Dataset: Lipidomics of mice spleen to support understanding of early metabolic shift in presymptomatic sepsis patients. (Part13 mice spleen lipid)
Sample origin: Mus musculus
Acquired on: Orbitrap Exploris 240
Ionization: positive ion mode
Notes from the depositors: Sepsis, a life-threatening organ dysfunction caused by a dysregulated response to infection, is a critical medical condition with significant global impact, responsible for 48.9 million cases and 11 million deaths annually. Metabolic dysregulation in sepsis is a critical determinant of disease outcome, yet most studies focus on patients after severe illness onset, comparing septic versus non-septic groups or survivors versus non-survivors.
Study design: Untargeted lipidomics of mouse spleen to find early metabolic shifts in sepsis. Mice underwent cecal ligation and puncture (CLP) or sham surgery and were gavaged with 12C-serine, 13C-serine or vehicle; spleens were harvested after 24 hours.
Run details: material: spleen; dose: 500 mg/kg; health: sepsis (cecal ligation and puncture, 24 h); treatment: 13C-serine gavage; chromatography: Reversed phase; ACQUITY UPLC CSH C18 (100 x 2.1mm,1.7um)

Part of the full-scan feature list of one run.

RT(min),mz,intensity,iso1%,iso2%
9.78,865.640,4.5e5,-,-
9.78,851.561,4.3e5,-,-
9.78,866.644,4.1e5,-,-
9.78,802.573,4.0e5,-,-
9.78,1215.390,3.6e5,-,-
9.79,924.270,4.0e6,93,77
9.79,811.525,9.5e5,-,-
9.79,894.556,8.5e5,57,-
9.79,820.583,4.5e5,-,-
9.79,884.692,4.2e5,-,-
9.80,824.556,1.7e6,46,-
9.81,839.217,1.6e6,37,-
9.81,869.653,4.6e5,54,-
9.81,845.653,3.7e5,-,-
9.82,874.573,5.3e5,-,-
9.82,876.570,4.5e5,-,-
9.82,868.653,4.4e5,-,-
9.82,895.072,4.1e5,-,-
9.83,952.249,3.4e6,57,30
9.83,890.282,2.4e6,87,90
9.83,918.116,1.6e6,-,-
9.83,878.159,1.5e6,-,-
9.83,858.598,1.1e6,54,-
9.83,920.201,1.0e6,87,-
9.83,870.551,4.6e5,-,-
9.83,297.083,4.1e5,-,-
9.83,862.250,3.8e5,-,-
9.83,412.778,3.7e5,-,-
9.85,879.158,1.5e6,57,28
9.85,702.544,5.0e5,34,-
9.86,915.117,3.8e6,75,78
9.86,896.070,3.8e5,-,-
9.87,951.250,3.4e6,-,-
9.87,877.159,1.8e6,-,-
9.87,901.135,1.6e6,52,28
9.87,899.140,1.3e6,-,-
9.87,900.141,1.3e6,-,-
9.87,692.523,1.1e6,48,-
9.87,919.114,1.1e6,40,-
9.88,838.623,4.2e6,28,-
9.88,818.567,1.1e6,55,-
9.88,908.202,4.1e5,85,-
9.90,1072.234,1.0e6,101,-
9.90,910.207,4.6e5,-,-
9.90,878.284,4.3e5,73,-
9.91,809.654,1.1e6,-,-
9.91,820.621,8.4e5,57,-
9.91,1049.205,5.6e5,-,-
9.92,1086.245,4.3e5,108,95
9.94,815.214,1.4e6,-,-
9.94,850.250,1.3e6,-,-
9.94,816.214,1.2e6,78,37
9.94,1074.234,1.1e6,52,37
9.94,796.574,5.6e5,-,-
9.94,739.548,5.1e5,39,-
9.96,1100.266,8.0e5,110,97
9.98,796.621,2.0e6,-,-
10.01,782.607,5.6e5,47,-
10.02,797.625,1.1e6,26,-
10.02,1080.814,3.9e5,60,21
10.05,1058.311,1.2e6,94,88
10.05,568.566,4.0e5,40,-
10.06,750.544,2.6e6,54,-
10.06,1005.246,8.0e5,58,18
10.08,1002.247,1.6e6,93,79
10.08,760.238,1.6e6,73,58
10.09,1031.279,1.0e6,80,39
10.09,733.623,6.1e5,43,-
10.10,1045.293,4.8e5,78,-
10.11,728.557,4.0e5,-,-
10.12,586.520,5.1e5,40,-
10.12,729.606,3.6e5,-,-
10.13,726.543,1.4e6,-,-
10.13,1044.293,7.8e5,-,-
10.14,748.586,3.5e6,47,20
10.14,1029.284,1.4e6,87,-
10.14,768.554,9.8e5,-,-
10.14,989.186,6.6e5,-,-
10.14,938.539,3.7e5,-,-
10.14,546.525,3.5e5,45,-
10.15,967.211,6.0e5,-,-
10.15,818.609,5.3e5,64,-
10.15,1010.252,3.9e5,-,-
10.15,970.556,3.7e5,51,-
10.17,794.606,2.7e6,61,-
10.17,824.557,2.1e6,50,21
10.17,990.190,9.2e5,-,-
10.17,870.552,8.9e5,50,-
10.17,727.547,6.8e5,-,-
10.17,564.535,6.0e5,-,-
10.17,876.571,5.3e5,-,-
10.18,1005.167,2.6e6,99,93
10.18,1040.300,2.0e6,94,88
10.18,991.186,1.0e6,61,43
10.18,728.604,5.6e5,-,-
10.18,769.557,5.6e5,72,-
10.18,1011.250,5.5e5,-,-
10.18,859.692,4.1e5,-,-
10.18,844.653,4.1e5,-,-
10.18,1000.257,3.8e5,-,-
10.18,942.560,3.5e5,-,-
10.19,1026.283,2.4e6,86,95
10.19,968.214,6.4e5,94,60
10.19,845.653,3.7e5,-,-
10.21,835.603,4.0e5,-,-
10.22,412.778,4.5e5,-,-
10.23,740.518,4.4e5,49,-
10.24,834.599,8.6e5,-,-
10.25,809.657,6.1e5,-,-
10.26,862.632,1.2e6,-,-
10.27,608.525,6.4e5,40,-
10.27,537.395,5.2e5,-,-
10.27,629.455,4.0e5,49,-
10.27,613.481,3.9e5,-,-
10.29,532.439,4.1e5,33,-
10.30,1100.266,3.3e6,97,93
10.30,1072.234,1.9e6,104,106
10.30,560.471,4.3e5,45,-
10.30,810.655,3.7e5,-,-
10.32,728.230,1.3e6,63,49
10.32,1086.249,7.6e5,102,-
10.32,863.635,6.6e5,-,-
10.32,776.558,6.6e5,-,-
10.36,820.583,4.7e5,-,-
10.37,816.301,4.6e5,72,-
10.37,777.563,3.7e5,-,-
10.39,1108.169,9.3e5,-,-
10.39,801.162,4.5e5,-,-
10.41,1104.171,2.2e6,96,83
10.41,802.285,2.0e6,68,62
10.41,926.252,1.6e6,-,-
10.41,760.238,1.2e6,74,-
10.41,744.260,8.7e5,-,-
10.41,954.280,8.3e5,-,-
10.41,893.213,5.1e5,-,-
10.41,821.589,3.8e5,-,-
10.42,1160.231,1.4e6,112,106
10.42,982.313,1.3e6,74,68
10.42,841.172,1.1e6,-,-
10.42,893.282,7.3e5,-,-
10.42,822.190,6.9e5,-,-
10.42,848.234,5.8e5,67,-
10.42,1133.201,5.8e5,100,-
10.42,1132.201,5.0e5,-,-
10.42,989.233,4.5e5,-,-
10.42,1036.785,4.2e5,-,-
10.43,855.149,4.2e6,77,71
10.43,890.282,1.8e6,72,-
10.43,928.248,1.4e6,60,-
10.43,775.604,4.0e5,-,-
10.44,839.173,1.0e6,-,-
10.44,955.281,9.5e5,68,-
10.44,745.261,6.4e5,-,-
10.44,849.620,4.4e5,-,-
10.45,1107.169,1.4e6,-,-
10.45,842.173,5.2e5,-,-
10.45,892.214,4.9e5,-,-
10.45,372.102,4.6e5,-,-
10.46,745.622,2.0e6,56,-
10.46,967.255,8.5e5,-,-
10.46,249.819,6.1e5,-,-
10.47,820.193,4.5e6,45,-
10.47,355.070,3.7e6,-,-
10.47,927.251,1.7e6,-,-
10.47,1060.349,1.6e6,-,-
10.47,892.284,1.3e6,-,-
10.47,224.128,1.1e6,-,-
10.47,874.487,8.7e5,-,-
10.47,357.067,7.3e5,-,-
10.48,1020.219,4.5e6,-,-
10.48,1022.217,3.2e6,55,34
10.48,268.978,2.3e6,-,-
10.48,720.584,2.0e6,22,-
10.48,1013.306,1.9e6,68,47
10.48,1000.463,1.7e6,-,-
10.48,860.236,1.4e6,-,-
10.48,1002.423,1.3e6,-,-
10.48,249.576,1.3e6,-,-
10.48,787.529,6.8e5,-,-
10.49,998.180,3.7e6,-,-
10.49,762.236,7.9e5,-,-
10.50,1059.350,4.4e6,-,-
10.50,999.396,3.7e6,97,56
10.50,359.029,3.5e6,32,-
10.50,840.217,2.9e6,-,-
10.50,1039.315,2.5e6,-,-
10.50,429.089,1.7e6,-,-
10.50,308.026,1.6e6,-,-
10.50,772.567,1.1e6,-,-
10.50,807.506,1.0e6,-,-
10.50,445.120,1.0e6,-,-
10.50,983.265,8.3e5,-,-
10.50,227.449,6.6e5,-,-
10.50,248.059,5.2e5,-,-
10.51,963.251,4.2e6,94,79
10.51,1044.335,2.3e6,-,-
10.51,841.643,1.9e6,47,-
10.51,371.101,1.2e6,-,-
10.51,415.037,1.1e6,-,-
10.51,341.018,8.8e5,-,-
10.51,249.568,8.1e5,-,-
10.51,554.176,5.4e5,-,-
10.53,719.578,4.1e6,-,-
10.53,1000.178,4.1e6,57,-
10.53,203.086,2.8e6,-,-
10.53,1025.300,2.2e6,-,-
10.53,356.070,1.1e6,-,-
10.53,249.826,9.4e5,-,-
10.53,250.076,8.6e5,-,-
10.53,770.604,5.6e5,-,-
10.54,999.180,3.9e6,-,-
10.54,299.062,3.5e6,25,15
10.54,966.249,2.0e6,46,-
10.54,285.010,1.8e6,-,-
10.54,806.505,1.7e6,-,-
10.54,1012.305,1.3e6,-,-
10.54,225.043,1.2e6,-,-
10.54,812.518,1.0e6,-,-
10.54,1024.304,1.0e6,-,-
10.54,711.521,9.9e5,-,-
10.54,708.554,8.5e5,61,-
10.54,361.026,7.9e5,-,-
10.54,250.325,7.9e5,-,-
10.54,1431.003,7.7e5,-,-
10.54,702.214,5.8e5,-,-
10.55,1021.216,4.6e6,-,-
10.55,1045.332,1.2e6,-,-
10.55,250.068,5.8e5,-,-
10.56,749.588,3.6e6,21,-
10.56,1402.000,2.9e6,-,-
10.56,1349.889,1.5e6,-,-
10.56,721.507,1.4e6,-,-
10.56,778.589,1.2e6,60,-
10.56,852.508,1.0e6,-,-
10.56,748.544,7.5e5,-,-
10.58,848.506,6.7e5,-,-
10.59,1370.958,3.6e6,96,45
10.59,1384.973,1.9e6,83,64
10.59,694.496,1.6e6,59,-
10.59,1403.003,8.1e5,-,-
10.59,776.559,5.1e5,-,-
10.60,1347.882,2.1e6,109,-
10.60,926.258,1.1e6,-,-
10.60,753.563,7.1e5,-,-
10.60,629.196,4.1e5,-,-
10.61,1363.856,9.9e5,102,68
10.61,628.195,5.3e5,-,-
10.62,725.537,8.2e5,-,-
10.62,684.203,4.1e5,-,-
10.63,1049.199,7.6e5,-,-
10.63,1045.332,4.9e5,-,-
10.63,818.280,4.4e5,-,-
10.69,820.622,1.6e6,55,-
10.69,816.550,3.8e5,-,-
10.69,1044.285,3.5e5,-,-
10.70,702.214,4.2e5,-,-
10.73,1012.263,1.4e6,73,78
10.73,540.535,1.0e6,41,15
10.73,790.612,3.9e5,54,-
10.79,744.591,1.4e6,50,-
10.89,862.251,1.6e6,74,-
10.90,822.637,4.5e6,56,14
10.90,855.150,5.2e5,71,-
10.90,1042.321,3.5e5,70,-
10.92,224.128,9.1e5,-,-
10.92,876.267,5.3e5,80,-
10.92,818.195,4.3e5,82,45
10.93,774.601,3.7e6,47,13
10.93,634.541,2.5e6,47,12
10.93,864.250,1.0e6,58,-
10.93,910.217,6.0e5,81,77
10.93,817.193,4.7e5,-,-
10.93,857.148,4.6e5,61,34
10.94,639.496,2.0e6,49,11
10.94,742.573,1.2e6,46,-
10.94,766.536,9.4e5,-,-
10.94,1104.172,5.4e5,-,-
10.95,655.470,1.8e6,42,18
10.95,836.616,1.8e6,49,-
10.96,1106.170,5.9e5,66,46
10.96,662.572,5.4e5,-,-
10.96,815.627,4.7e5,29,-
10.99,767.538,4.6e5,-,-
11.00,771.571,5.7e5,37,-
11.01,834.599,9.0e5,47,-
11.01,1105.171,6.3e5,-,-
11.01,881.244,4.3e5,65,-
11.02,794.607,1.8e6,53,-
11.03,790.507,3.5e5,-,-
11.04,1072.234,1.6e6,100,-
11.04,878.245,1.1e6,76,67
11.04,774.541,9.5e5,48,-
11.04,1075.233,9.0e5,-,-
11.04,825.651,3.6e5,52,-
11.05,371.240,5.4e5,-,-
11.06,784.561,5.8e5,45,-
11.08,798.541,7.0e5,56,-
11.11,768.589,2.8e6,45,8
11.11,776.254,6.1e5,53,26
11.12,670.188,4.2e6,59,47
11.14,774.253,1.1e6,75,-
11.15,968.205,2.0e6,90,85
11.15,800.617,8.0e5,-,-
11.15,1104.264,6.7e5,-,-
11.16,802.575,4.0e5,48,41
11.17,1076.231,4.8e5,-,-
11.17,1050.205,4.6e5,38,-
11.19,1100.266,1.8e6,103,99
11.19,1086.250,6.3e5,99,99
11.22,1074.234,1.4e6,-,-
11.22,839.635,1.1e6,35,-
11.22,1049.204,1.0e6,-,-
11.25,838.632,2.0e6,-,-
11.27,824.616,1.7e6,50,15
11.27,801.621,4.1e5,-,-
11.27,1148.306,3.5e5,101,101
11.34,778.572,2.6e6,49,-
11.37,850.251,5.6e5,84,70
11.41,864.250,1.4e6,-,-
11.42,855.149,1.6e6,72,71
11.42,817.193,1.1e6,-,-
11.42,818.194,9.5e5,82,42
11.42,876.267,4.9e5,79,66
11.45,862.251,1.9e6,80,-
11.45,865.250,6.9e5,-,-
11.46,712.289,3.3e6,66,47
11.53,772.621,3.9e6,49,13
11.53,1058.256,6.4e5,105,99
11.54,754.575,1.3e6,-,-
11.56,782.568,5.2e5,52,-
11.56,758.570,4.0e5,54,-
11.58,755.578,6.0e5,28,-
11.59,864.648,5.2e5,50,20
11.61,984.237,2.1e6,92,85
11.62,823.641,5.5e5,-,-
11.65,774.253,9.4e5,76,52
11.66,822.637,1.1e6,-,-
11.67,766.612,3.9e5,51,-
11.70,1100.266,1.5e6,-,-
11.70,1104.265,5.6e5,-,-
11.72,738.550,7.6e5,-,-
11.72,762.601,6.6e5,46,12
11.73,702.544,3.3e6,45,11
11.73,663.454,2.3e6,50,11
11.73,708.512,1.4e6,-,-
11.74,722.529,8.6e5,53,41
11.75,800.616,1.6e6,55,15
11.76,794.569,1.9e6,48,20
11.76,1101.267,1.5e6,95,60
11.76,709.515,6.7e5,-,-
11.76,1086.249,4.2e5,101,103
11.77,1046.203,4.7e6,65,-
11.82,770.570,3.2e6,49,15
11.82,1072.234,1.2e6,90,90
11.83,780.590,7.5e5,55,-
11.92,1190.316,4.7e5,106,109
11.93,1134.254,6.3e5,110,-
11.94,812.617,4.1e5,-,-
11.94,858.494,4.0e5,-,-
11.95,825.649,4.2e5,48,-
11.96,774.541,1.7e6,50,13
11.96,796.524,4.5e5,52,14
11.97,790.508,5.5e5,45,-
11.98,371.240,4.2e5,-,-
12.00,798.636,9.1e5,-,-
12.00,755.569,6.5e5,15,-
12.00,1132.329,3.8e5,109,97
12.00,1076.272,3.6e5,102,98
12.03,788.269,1.3e6,77,61
12.05,772.621,2.7e6,-,-
12.05,864.648,6.2e5,59,23
12.05,799.640,4.1e5,-,-
12.06,785.653,2.1e6,56,18
12.07,774.629,3.6e5,-,-
12.09,778.575,3.7e6,51,-
12.09,1026.282,1.5e6,84,83
12.09,1040.298,1.2e6,100,95
12.09,848.653,5.3e5,62,-
12.11,783.573,4.4e5,-,-
12.11,1030.281,4.1e5,55,21
12.12,728.559,7.7e5,48,-
12.12,704.559,4.6e5,49,-
12.13,936.269,4.9e5,87,63
12.13,1011.250,3.6e5,-,-
12.14,782.569,8.9e5,-,-
12.15,1005.166,1.0e6,96,96
12.15,1029.282,7.4e5,-,-
12.15,991.184,3.9e5,-,-
12.17,908.239,3.6e6,88,74
12.21,784.582,8.7e5,43,-
12.22,1009.165,4.7e5,68,58
12.24,1100.266,1.7e6,100,105
12.24,1086.249,4.9e5,95,84
12.25,1072.234,1.0e6,93,95
12.27,610.221,2.2e6,56,39
12.28,740.266,1.5e6,63,50
12.29,1163.286,3.8e5,-,-
12.30,1134.254,1.3e6,104,95
12.33,1162.286,3.7e5,-,-
12.34,1190.316,6.1e5,110,-
